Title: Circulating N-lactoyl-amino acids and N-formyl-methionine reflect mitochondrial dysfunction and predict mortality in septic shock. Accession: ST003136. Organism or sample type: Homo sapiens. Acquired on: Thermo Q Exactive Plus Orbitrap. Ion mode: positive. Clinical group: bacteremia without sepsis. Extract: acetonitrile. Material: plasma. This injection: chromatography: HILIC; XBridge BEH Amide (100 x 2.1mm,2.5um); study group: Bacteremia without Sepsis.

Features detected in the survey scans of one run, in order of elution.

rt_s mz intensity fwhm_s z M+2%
367 439.925 5.1e5 17 - -
367 791.898 4.5e5 9 - -
367 709.895 4.4e5 11 - -
367 926.883 3.9e5 7 - -
367 187.081 3.8e5 17 - -
367 378.921 3.3e5 16 - -
367 944.425 3.2e5 11 - -
367 187.012 3.1e5 24 - -
367 870.937 2.9e5 8 - -
367 459.948 2.7e5 25 - -
367 885.883 2.6e5 17 - -
367 399.927 2.4e5 32 - -
367 463.887 2.3e5 6 - -
367 317.924 2.3e5 11 - -
367 104.408 2.3e5 11 - -
367 178.009 1.9e5 7 - -
367 728.942 1.7e5 10 - -
367 378.062 1.6e5 5 - -
368 520.920 7.7e5 18 - -
368 728.914 6.1e5 20 - -
368 768.439 6.0e5 14 - -
368 943.925 5.9e5 21 - -
368 686.436 5.1e5 28 2 -
368 788.936 4.4e5 15 - -
368 522.430 3.8e5 21 - -
368 674.956 3.8e5 23 - -
368 481.916 2.5e5 13 - -
368 862.421 2.4e5 15 - -
369 850.442 5.4e5 17 2 -
369 269.027 5.0e5 34 - -
369 251.983 4.8e5 34 - -
369 809.440 4.7e5 13 2 -
369 955.904 4.3e5 20 - -
369 879.964 4.2e5 17 - -
369 444.985 3.8e5 13 - -
369 600.018 3.0e5 8 - -
369 451.906 2.4e5 7 - -
369 598.991 2.3e5 8 - -
369 915.404 1.9e5 9 - -
369 136.022 1.6e5 6 - -
369 730.891 1.6e5 6 - -
369 84.667 1.3e5 8 - -
370 592.452 9.3e5 20 - -
370 756.458 9.0e5 13 - -
370 172.980 7.7e5 37 - -
370 433.036 7.1e5 33 - -
370 226.976 4.4e5 21 - -
370 950.960 4.2e5 14 - -
370 984.926 4.2e5 17 2 -
370 269.031 4.2e5 29 - -
370 838.963 3.4e5 10 - -
370 255.986 3.0e5 11 - -
370 528.492 2.8e5 20 - -
370 803.021 2.0e5 8 - -
370 76.775 1.3e5 7 - -
371 486.488 8.4e5 8 - -
371 838.462 7.2e5 11 - -
371 105.005 7.1e5 10 - -
371 580.974 6.3e5 9 - -
371 937.504 5.3e5 7 - -
371 891.945 4.9e5 13 - -
371 638.514 4.5e5 10 - -
371 333.956 4.4e5 21 - -
371 268.953 4.3e5 10 - -
371 268.847 4.2e5 14 - -
371 187.025 3.9e5 8 - -
371 481.429 3.8e5 11 - -
371 868.957 3.4e5 14 - -
371 973.446 3.4e5 11 - -
371 187.009 3.3e5 10 - -
371 768.939 3.1e5 11 - -
371 427.945 2.9e5 20 - -
371 360.947 2.1e5 20 - -
371 128.969 1.9e5 15 - -
373 551.451 9.4e5 22 - -
373 931.944 8.7e5 21 1 -
373 879.463 6.1e5 18 - -
373 268.852 6.1e5 8 - -
373 87.218 4.6e5 9 - -
373 884.522 4.1e5 9 - -
373 186.911 4.1e5 28 - -
373 873.901 4.0e5 22 - -
373 524.953 3.2e5 13 - -
373 128.904 2.2e5 22 - -
373 108.249 2.1e5 32 - -
374 814.500 8.4e5 8 - -
374 908.484 7.5e5 8 - -
374 187.007 7.0e5 13 - -
374 78.107 6.9e5 13 - -
374 989.985 6.2e5 8 - -
374 84.556 6.1e5 8 - -
374 469.448 5.8e5 18 - -
374 978.004 5.4e5 9 - -
374 104.981 5.2e5 9 - -
374 756.959 5.1e5 10 - -
374 93.667 4.2e5 5 - -
374 932.444 4.1e5 18 - -
374 434.984 3.8e5 28 - -
374 682.021 3.6e5 7 - -
374 739.982 2.2e5 9 - -
